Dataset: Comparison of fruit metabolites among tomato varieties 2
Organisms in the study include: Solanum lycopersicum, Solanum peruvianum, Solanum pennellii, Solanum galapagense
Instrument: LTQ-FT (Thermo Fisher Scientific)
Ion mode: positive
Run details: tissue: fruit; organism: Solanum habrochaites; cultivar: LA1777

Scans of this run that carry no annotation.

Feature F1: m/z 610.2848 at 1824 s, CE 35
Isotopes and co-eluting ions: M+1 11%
m/z (Th), RelativeIntensity (%)
449.164, 100.0
398.208, 99.5
397.210, 51.9
448.197, 51.5
578.218, 41.0
366.300, 15.2
195.076, 15.0
437.240, 9.7
365.234, 7.9
368.241, 7.2
369.344, 7.1
236.260, 5.6
436.060, 5.5
196.135, 5.4
237.273, 5.2
592.219, 4.2
561.297, 3.2
435.204, 2.9
593.158, 2.5
349.172, 2.5
224.185, 2.4
404.138, 2.4
381.287, 2.3
192.209, 2.0

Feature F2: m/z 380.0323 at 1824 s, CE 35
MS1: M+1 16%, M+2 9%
m/z (Th), RelativeIntensity (%)
311.919, 100.0

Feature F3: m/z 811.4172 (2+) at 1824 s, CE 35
m/z (Th), RelativeIntensity (%)
736.810, 100.0
680.348, 62.4
737.445, 35.5
722.989, 19.4
1165.408, 18.4
666.320, 16.0
788.356, 14.9
793.596, 10.3
1066.419, 9.4
789.034, 8.8
1222.645, 8.3
728.101, 7.2
1164.346, 6.6
1166.431, 5.9
1065.393, 5.6
802.136, 5.4
1221.710, 5.0
667.001, 4.2
1067.668, 4.2
995.409, 4.1
308.290, 3.9
794.403, 3.6
681.436, 3.5
994.475, 2.7
538.174, 2.2
555.332, 2.1

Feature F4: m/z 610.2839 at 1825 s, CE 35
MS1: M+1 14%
m/z (Th), RelativeIntensity (%)
449.182, 100.0
398.195, 98.9
448.165, 45.8
397.190, 45.7
578.273, 35.3
195.117, 17.3
366.283, 13.5
369.293, 12.4
437.253, 10.2
196.024, 8.1
236.122, 7.9
368.091, 7.4
436.300, 7.2
365.191, 6.9
592.290, 4.8
237.127, 4.5
593.340, 3.8
435.164, 2.7
337.271, 2.5
349.259, 2.4
174.085, 2.0

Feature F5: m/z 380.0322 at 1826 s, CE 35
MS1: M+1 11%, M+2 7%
m/z (Th), RelativeIntensity (%)
311.944, 100.0

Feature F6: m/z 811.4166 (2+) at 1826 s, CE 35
m/z (Th), RelativeIntensity (%)
737.073, 100.0
680.260, 46.6
736.439, 19.2
1165.529, 18.7
788.313, 17.0
722.981, 16.4
666.194, 13.1
681.114, 10.4
1164.419, 9.0
1222.518, 8.3
788.985, 7.9
793.669, 7.7
1066.437, 6.3
728.028, 5.2
1065.482, 4.1
1166.518, 3.9
667.106, 3.8
995.481, 3.5
1221.495, 3.2
794.476, 2.9
802.076, 2.7
308.184, 2.5
1223.544, 2.1
671.642, 2.0

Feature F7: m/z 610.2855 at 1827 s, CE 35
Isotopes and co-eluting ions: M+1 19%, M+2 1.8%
m/z (Th), RelativeIntensity (%)
398.308, 100.0
449.202, 97.0
448.181, 53.4
397.215, 50.6
578.177, 36.7
195.074, 17.4
366.230, 14.4
437.240, 12.4
369.248, 8.9
365.265, 7.2
368.188, 7.1
436.195, 6.6
236.174, 6.5
196.084, 6.2
592.204, 4.2
237.263, 3.8
435.369, 3.7
593.231, 3.1
224.259, 2.5
337.330, 2.4
381.296, 2.4
174.210, 2.3

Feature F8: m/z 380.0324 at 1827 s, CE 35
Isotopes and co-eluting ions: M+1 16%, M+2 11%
m/z (Th), RelativeIntensity (%)
311.891, 100.0

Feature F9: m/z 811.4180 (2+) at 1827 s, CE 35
m/z (Th), RelativeIntensity (%)
736.944, 100.0
680.389, 46.9
788.586, 15.5
722.966, 15.3
1165.506, 14.2
793.549, 8.3
666.447, 8.1
1222.604, 7.7
1164.588, 6.4
737.864, 5.9
1166.482, 5.7
728.164, 5.2
1066.429, 4.9
802.055, 4.5
1065.504, 4.5
665.795, 3.4
681.429, 3.0
1223.696, 2.9
995.436, 2.3
794.516, 2.2
1221.500, 2.0

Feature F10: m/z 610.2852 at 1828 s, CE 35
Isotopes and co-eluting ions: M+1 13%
m/z (Th), RelativeIntensity (%)
398.259, 100.0
449.244, 89.6
448.237, 52.7
397.259, 41.6
578.385, 34.9
195.097, 15.1
366.231, 14.1
437.286, 12.9
369.199, 10.8
365.173, 8.4
236.096, 7.6
436.204, 7.0
196.077, 6.4
368.207, 6.1
435.294, 4.5
593.229, 4.4
237.165, 3.8
337.279, 3.6
592.231, 3.4
577.656, 3.2
414.372, 2.1
399.332, 2.0

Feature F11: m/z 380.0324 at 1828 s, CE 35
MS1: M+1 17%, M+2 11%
m/z (Th), RelativeIntensity (%)
311.950, 100.0

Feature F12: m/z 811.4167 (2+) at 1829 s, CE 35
m/z (Th), RelativeIntensity (%)
736.800, 100.0
680.246, 46.7
737.534, 24.9
788.413, 23.0
1165.487, 17.7
681.011, 15.1
666.491, 11.5
722.833, 10.2
1222.475, 8.7
1164.467, 8.7
793.659, 8.2
727.984, 6.5
1066.444, 6.4
723.706, 6.3
1166.490, 5.0
1065.327, 4.7
801.989, 4.4
1221.448, 3.3
1223.512, 3.3
308.164, 3.2
728.998, 2.5
538.405, 2.4
995.397, 2.4
994.370, 2.0

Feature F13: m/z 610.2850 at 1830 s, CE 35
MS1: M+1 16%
m/z (Th), RelativeIntensity (%)
449.205, 100.0
398.272, 95.4
397.259, 45.7
448.236, 43.9
578.230, 29.1
366.218, 12.4
195.091, 12.2
369.333, 10.5
437.243, 9.5
236.277, 7.6
196.096, 7.4
436.166, 7.2
365.180, 6.1
368.261, 5.5
237.181, 4.0
435.227, 3.5
593.208, 3.4
592.227, 3.4
577.447, 3.1
349.239, 2.7
224.137, 2.2
381.206, 2.0
337.301, 2.0

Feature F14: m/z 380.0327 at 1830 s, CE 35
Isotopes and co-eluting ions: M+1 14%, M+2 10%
m/z (Th), RelativeIntensity (%)
311.952, 100.0

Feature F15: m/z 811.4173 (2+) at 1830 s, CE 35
m/z (Th), RelativeIntensity (%)
737.072, 100.0
680.225, 54.4
736.463, 36.6
1165.497, 17.5
666.419, 16.9
788.293, 16.7
680.965, 13.2
722.714, 12.7
1164.467, 9.6
1222.543, 8.5
789.013, 7.4
1066.415, 7.2
1166.522, 6.9
793.790, 6.3
793.182, 5.2
723.473, 4.7
802.029, 4.3
1065.342, 4.0
728.634, 3.7
727.872, 3.6
1221.525, 3.5
995.512, 3.2
794.400, 2.9
994.413, 2.6
1359.582, 2.5
308.284, 2.2
1067.484, 2.1
1223.634, 2.0

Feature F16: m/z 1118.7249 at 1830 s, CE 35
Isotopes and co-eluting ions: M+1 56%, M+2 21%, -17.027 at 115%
m/z (Th), RelativeIntensity (%)
1037.173, 100.0
1101.015, 61.6
721.056, 60.3
1091.771, 52.9
415.938, 44.0
536.143, 13.8
535.496, 11.6
1086.955, 9.8
358.395, 5.1

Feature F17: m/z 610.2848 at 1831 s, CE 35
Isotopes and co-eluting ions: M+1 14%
m/z (Th), RelativeIntensity (%)
449.199, 100.0
398.213, 97.9
448.196, 41.7
397.231, 41.7
578.298, 36.1
195.074, 14.5
437.225, 13.4
366.200, 13.2
369.313, 10.1
365.133, 8.3
436.175, 7.0
236.261, 6.4
592.385, 5.2
368.277, 4.9
196.032, 4.1
593.186, 3.7
174.208, 3.7
577.698, 3.5
237.245, 3.1
435.208, 2.8
349.143, 2.5
405.471, 2.4
367.186, 2.3
399.268, 2.2
381.270, 2.2
334.209, 2.2
224.220, 2.1

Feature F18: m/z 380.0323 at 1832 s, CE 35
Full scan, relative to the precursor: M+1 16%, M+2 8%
m/z (Th), RelativeIntensity (%)
311.935, 100.0

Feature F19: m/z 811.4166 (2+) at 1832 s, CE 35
m/z (Th), RelativeIntensity (%)
736.762, 100.0
680.242, 45.8
737.462, 34.8
788.358, 18.6
1165.512, 17.7
722.968, 16.0
680.889, 14.4
666.244, 14.2
1164.641, 10.0
788.995, 8.6
1066.482, 8.5
1222.562, 8.4
794.010, 8.3
1166.487, 7.3
728.094, 5.4
793.307, 4.9
1065.491, 4.1
801.800, 3.8
1221.646, 3.7
995.435, 3.5
681.496, 3.1
666.991, 2.9
1223.592, 2.9
308.179, 2.7
994.404, 2.6
1067.579, 2.6
456.149, 2.4
780.214, 2.3

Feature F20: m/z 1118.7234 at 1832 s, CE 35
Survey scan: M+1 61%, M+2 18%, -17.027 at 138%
m/z (Th), RelativeIntensity (%)
789.412, 100.0
1072.341, 90.7
612.895, 70.3
860.048, 46.9
914.537, 44.9
804.292, 44.9
614.678, 35.6
649.576, 33.7

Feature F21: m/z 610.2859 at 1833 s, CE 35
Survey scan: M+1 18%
m/z (Th), RelativeIntensity (%)
449.236, 100.0
398.209, 99.5
448.162, 48.4
397.217, 47.0
578.374, 30.2
195.082, 14.6
366.340, 11.7
369.268, 11.2
437.122, 11.0
365.237, 8.1
436.128, 7.7
236.190, 6.7
577.571, 5.3
368.232, 4.5
196.099, 4.4
593.342, 3.9
224.195, 3.7
337.185, 3.6
237.263, 3.3
435.251, 3.2
592.316, 2.5
381.389, 2.2
413.243, 2.1

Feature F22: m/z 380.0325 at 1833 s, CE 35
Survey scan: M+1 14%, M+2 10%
m/z (Th), RelativeIntensity (%)
311.897, 100.0

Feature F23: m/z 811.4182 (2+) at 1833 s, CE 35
m/z (Th), RelativeIntensity (%)
736.789, 100.0
680.228, 41.5
737.475, 31.9
666.407, 15.3
681.044, 14.9
788.391, 14.2
1165.530, 13.8
722.875, 11.6
1164.622, 8.7
789.035, 7.6
1222.526, 7.3
1066.452, 7.2
794.130, 6.5
728.510, 5.0
1065.431, 4.7
723.750, 4.0
995.365, 3.9
1166.517, 3.5
1223.589, 3.4
802.158, 3.2
793.310, 3.0
727.700, 2.6
308.258, 2.4
1221.564, 2.4
1359.615, 2.0

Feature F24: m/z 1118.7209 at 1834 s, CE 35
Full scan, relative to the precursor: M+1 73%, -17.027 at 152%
m/z (Th), RelativeIntensity (%)
1098.736, 100.0
892.208, 77.6
485.327, 56.5
738.241, 47.4
736.331, 39.5
329.368, 38.4
666.219, 34.2
606.493, 29.5
1100.542, 29.3
902.112, 26.5
794.444, 22.4
860.441, 18.4
521.571, 17.4
1086.334, 14.5
908.981, 13.4
1036.625, 10.4

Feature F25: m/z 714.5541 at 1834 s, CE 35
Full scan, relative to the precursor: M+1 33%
m/z (Th), RelativeIntensity (%)
573.353, 100.0
534.539, 20.3
679.849, 13.5
631.355, 11.4
584.325, 9.5
695.770, 9.0
624.400, 8.7
696.828, 8.6
317.709, 8.0
583.458, 7.6
484.249, 7.6
672.381, 7.5
495.597, 7.4
678.659, 6.8
632.520, 6.3
699.394, 6.3
671.362, 6.2
618.961, 5.9
599.493, 5.4
272.316, 3.9
375.199, 3.5
574.225, 3.3
273.147, 3.0
670.544, 2.8
411.262, 2.4
700.371, 2.2
432.369, 2.2
605.359, 2.1

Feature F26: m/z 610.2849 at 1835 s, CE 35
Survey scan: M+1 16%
m/z (Th), RelativeIntensity (%)
449.240, 100.0
398.197, 97.1
448.198, 45.2
397.190, 42.4
578.294, 40.3
195.150, 13.5
366.263, 13.0
437.227, 11.1
369.298, 10.8
436.161, 7.8
236.245, 7.4
365.206, 6.9
196.126, 6.7
237.276, 4.9
174.072, 4.2
593.293, 4.1
592.294, 3.5
405.277, 2.7
581.379, 2.7
368.344, 2.6
348.183, 2.6
337.293, 2.4
224.127, 2.1

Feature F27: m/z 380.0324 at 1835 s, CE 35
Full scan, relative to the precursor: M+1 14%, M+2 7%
m/z (Th), RelativeIntensity (%)
311.967, 100.0

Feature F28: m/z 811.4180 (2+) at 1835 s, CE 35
m/z (Th), RelativeIntensity (%)
736.947, 100.0
680.397, 53.8
788.245, 14.8
722.933, 13.9
1165.496, 13.8
1164.534, 9.0
666.254, 7.8
1222.554, 7.8
793.654, 7.5
1066.441, 6.6
788.964, 5.7
728.012, 4.5
1166.472, 4.5
1065.424, 3.6
1221.628, 3.1
802.089, 2.7
681.416, 2.4
794.505, 2.4
995.454, 2.4
1067.508, 2.3
666.978, 2.0

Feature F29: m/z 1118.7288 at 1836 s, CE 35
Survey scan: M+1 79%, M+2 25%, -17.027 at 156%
m/z (Th), RelativeIntensity (%)
1061.424, 100.0
668.488, 82.3
1100.663, 82.0
786.167, 49.5
1030.937, 38.1
570.391, 31.4
971.351, 23.6
1082.797, 22.6
794.426, 11.0
1020.902, 11.0

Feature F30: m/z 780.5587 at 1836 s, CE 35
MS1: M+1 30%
m/z (Th), RelativeIntensity (%)
518.228, 100.0
762.485, 89.5
697.480, 76.9
500.355, 59.9
570.934, 47.0
405.989, 38.6
222.802, 33.8
582.438, 33.3
687.545, 29.8
686.038, 29.6
520.526, 29.5
726.146, 28.7
396.121, 27.4
718.828, 22.5
412.399, 20.3
513.104, 19.3
565.142, 16.9
721.027, 16.4
322.174, 15.1
449.289, 14.3
612.766, 13.7
498.168, 13.6
502.807, 12.8
683.445, 12.7
542.253, 11.9
617.776, 9.5
680.887, 8.6
555.277, 8.1

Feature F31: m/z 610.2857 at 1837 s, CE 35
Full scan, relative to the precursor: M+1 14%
m/z (Th), RelativeIntensity (%)
449.275, 100.0
398.199, 98.6
448.201, 41.8
397.220, 40.3
578.275, 28.5
195.090, 15.4
366.226, 12.2
437.253, 11.7
369.281, 11.1
236.096, 8.4
196.125, 7.2
368.263, 5.6
436.207, 5.4
365.207, 4.1
237.187, 3.7
592.330, 3.1
174.216, 2.7
435.365, 2.6
337.124, 2.5
367.133, 2.4
434.426, 2.4
348.178, 2.2
593.240, 2.2
414.395, 2.1
224.241, 2.1

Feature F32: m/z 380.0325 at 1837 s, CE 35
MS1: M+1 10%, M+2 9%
m/z (Th), RelativeIntensity (%)
311.917, 100.0

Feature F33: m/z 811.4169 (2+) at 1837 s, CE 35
m/z (Th), RelativeIntensity (%)
737.134, 100.0
680.358, 70.3
736.483, 47.0
1165.506, 19.1
722.927, 19.1
788.273, 15.4
666.301, 14.6
1164.530, 13.9
788.906, 11.0
793.681, 9.3
1066.474, 8.7
1222.481, 8.2
728.059, 7.6
1065.426, 5.9
1166.474, 5.2
1221.542, 5.0
667.165, 4.7
995.442, 3.9
1223.500, 3.2
994.411, 2.9
308.188, 2.8
681.443, 2.7
1067.456, 2.5
801.839, 2.5
671.542, 2.4
439.136, 2.4
780.182, 2.2
794.460, 2.0

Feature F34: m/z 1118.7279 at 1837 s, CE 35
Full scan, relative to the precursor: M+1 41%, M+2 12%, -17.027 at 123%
m/z (Th), RelativeIntensity (%)
1086.228, 100.0
1000.301, 77.2
908.315, 65.3
486.419, 63.5
1046.262, 46.6
797.965, 39.2
505.132, 36.4
931.576, 25.2

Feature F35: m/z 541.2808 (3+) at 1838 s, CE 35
m/z (Th), RelativeIntensity (%)
736.489, 100.0
491.356, 15.5
509.719, 6.4
525.599, 5.2
497.752, 2.8
679.772, 2.6
680.463, 2.2

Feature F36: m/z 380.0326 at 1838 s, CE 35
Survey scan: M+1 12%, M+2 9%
m/z (Th), RelativeIntensity (%)
311.924, 100.0

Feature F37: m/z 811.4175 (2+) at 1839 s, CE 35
m/z (Th), RelativeIntensity (%)
736.747, 100.0
680.209, 46.7
737.451, 31.9
788.505, 20.8
680.988, 18.4
1165.595, 15.4
666.237, 13.4
722.760, 10.3
1164.761, 10.2
1222.520, 9.0
794.129, 8.9
728.096, 8.6
1066.479, 5.9
1166.617, 5.9
723.443, 5.8
666.963, 5.1
1221.569, 5.0
1065.443, 4.0
995.455, 3.9
802.183, 3.7
1223.619, 3.4
793.286, 3.2
1067.495, 2.9
308.212, 2.8
456.294, 2.7
671.655, 2.5
729.015, 2.4

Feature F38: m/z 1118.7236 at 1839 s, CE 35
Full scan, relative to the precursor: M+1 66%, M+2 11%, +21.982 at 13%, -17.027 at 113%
m/z (Th), RelativeIntensity (%)
938.237, 100.0
1086.765, 99.5
1100.695, 86.7
794.733, 79.6
965.158, 79.2
1082.059, 66.5
666.640, 64.2
955.489, 60.2
957.196, 50.2

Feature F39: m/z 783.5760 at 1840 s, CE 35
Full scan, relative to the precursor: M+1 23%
m/z (Th), RelativeIntensity (%)
502.307, 100.0
765.365, 71.4
752.022, 70.8
644.362, 70.6
718.992, 52.4
503.374, 48.5
520.261, 33.5
609.690, 28.1
523.277, 26.1
671.656, 23.1
653.812, 21.9
472.191, 20.3
701.939, 20.3
431.198, 19.7
634.338, 19.6
385.394, 18.5
581.082, 13.9
620.541, 13.8
594.468, 13.8
715.355, 13.5
737.521, 13.0
541.492, 12.5
376.964, 12.4
654.535, 11.0
653.188, 10.7
346.983, 10.5
721.010, 10.2
529.418, 10.2

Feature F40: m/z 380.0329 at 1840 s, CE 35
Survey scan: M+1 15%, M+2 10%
m/z (Th), RelativeIntensity (%)
311.943, 100.0

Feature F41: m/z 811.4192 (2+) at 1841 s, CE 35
m/z (Th), RelativeIntensity (%)
737.149, 100.0
680.231, 42.4
736.479, 21.3
1165.467, 18.1
722.973, 16.0
788.288, 14.1
793.621, 10.7
680.944, 10.4
666.179, 10.3
789.019, 9.6
1164.467, 7.3
1066.490, 6.8
1222.528, 6.5
666.989, 5.4
1166.518, 4.7
995.422, 4.1
1065.497, 3.9
728.533, 3.4
802.030, 3.1
727.856, 2.7
1223.547, 2.5
794.311, 2.4
671.533, 2.0

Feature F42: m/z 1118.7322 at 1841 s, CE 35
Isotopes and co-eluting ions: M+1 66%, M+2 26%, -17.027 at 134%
m/z (Th), RelativeIntensity (%)
1086.648, 100.0
1054.586, 51.6
728.331, 27.9
862.408, 22.5
1101.020, 19.0

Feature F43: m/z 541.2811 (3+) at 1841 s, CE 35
m/z (Th), RelativeIntensity (%)
736.510, 100.0
491.346, 13.6
509.676, 8.9
525.693, 6.5
679.972, 4.6
497.933, 4.0
737.516, 3.1
482.037, 2.2

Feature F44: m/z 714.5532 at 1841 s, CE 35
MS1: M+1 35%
m/z (Th), RelativeIntensity (%)
573.526, 100.0
696.321, 37.9
697.489, 20.2
554.063, 15.0
355.753, 12.9
551.038, 11.5
419.294, 8.3
632.768, 8.0
509.178, 6.4
671.613, 6.0
534.130, 5.9
552.237, 5.4
685.163, 4.6
668.228, 4.6
699.779, 4.4
511.295, 3.6
640.007, 3.0
586.211, 2.9
244.063, 2.6
312.838, 2.1

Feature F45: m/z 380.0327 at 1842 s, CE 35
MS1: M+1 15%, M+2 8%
m/z (Th), RelativeIntensity (%)
311.966, 100.0

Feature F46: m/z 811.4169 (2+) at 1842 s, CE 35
m/z (Th), RelativeIntensity (%)
736.958, 100.0
680.375, 43.3
1165.513, 12.0
723.160, 10.6
788.246, 10.5
793.635, 9.3
666.275, 8.8
1222.503, 8.5
1164.546, 7.3
728.094, 6.2
788.938, 6.1
1066.506, 6.1
1166.553, 4.6
722.532, 3.9
1221.489, 3.9
995.477, 3.9
794.374, 3.6
737.994, 3.2
1065.611, 3.1
666.883, 3.0
802.127, 2.8
681.374, 2.5
1223.459, 2.2

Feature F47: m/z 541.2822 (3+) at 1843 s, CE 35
m/z (Th), RelativeIntensity (%)
736.510, 100.0
491.354, 13.1
509.746, 9.5
525.743, 5.7
679.994, 4.9
497.769, 3.6
737.444, 2.9

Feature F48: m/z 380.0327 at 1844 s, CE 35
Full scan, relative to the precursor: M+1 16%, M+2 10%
m/z (Th), RelativeIntensity (%)
312.007, 100.0

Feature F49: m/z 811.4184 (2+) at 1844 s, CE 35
m/z (Th), RelativeIntensity (%)
736.779, 100.0
680.218, 49.3
737.479, 32.6
788.605, 20.7
1165.568, 19.7
680.953, 18.9
722.775, 13.0
666.263, 12.3
793.554, 11.4
1164.633, 10.2
1222.524, 8.4
1065.926, 7.9
1066.652, 6.3
723.423, 5.8
1166.543, 5.6
802.309, 5.5
667.003, 4.5
728.379, 4.1
727.769, 3.8
308.184, 3.6
671.532, 3.6
995.444, 3.5
1223.609, 3.4
1221.511, 3.3
789.535, 2.3
657.694, 2.1
1359.591, 2.1
794.609, 2.1

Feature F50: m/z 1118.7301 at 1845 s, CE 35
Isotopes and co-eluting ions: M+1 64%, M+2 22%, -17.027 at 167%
m/z (Th), RelativeIntensity (%)
1100.443, 100.0
788.348, 94.1
982.416, 63.2
1085.915, 60.6
671.249, 55.9
1086.600, 54.4
942.595, 25.1
795.453, 24.8

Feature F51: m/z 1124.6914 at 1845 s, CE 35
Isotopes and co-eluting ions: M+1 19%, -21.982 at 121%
m/z (Th), RelativeIntensity (%)
1066.514, 100.0
1106.536, 22.2
995.735, 6.5
1067.623, 3.3
1038.618, 2.8
1096.669, 2.7
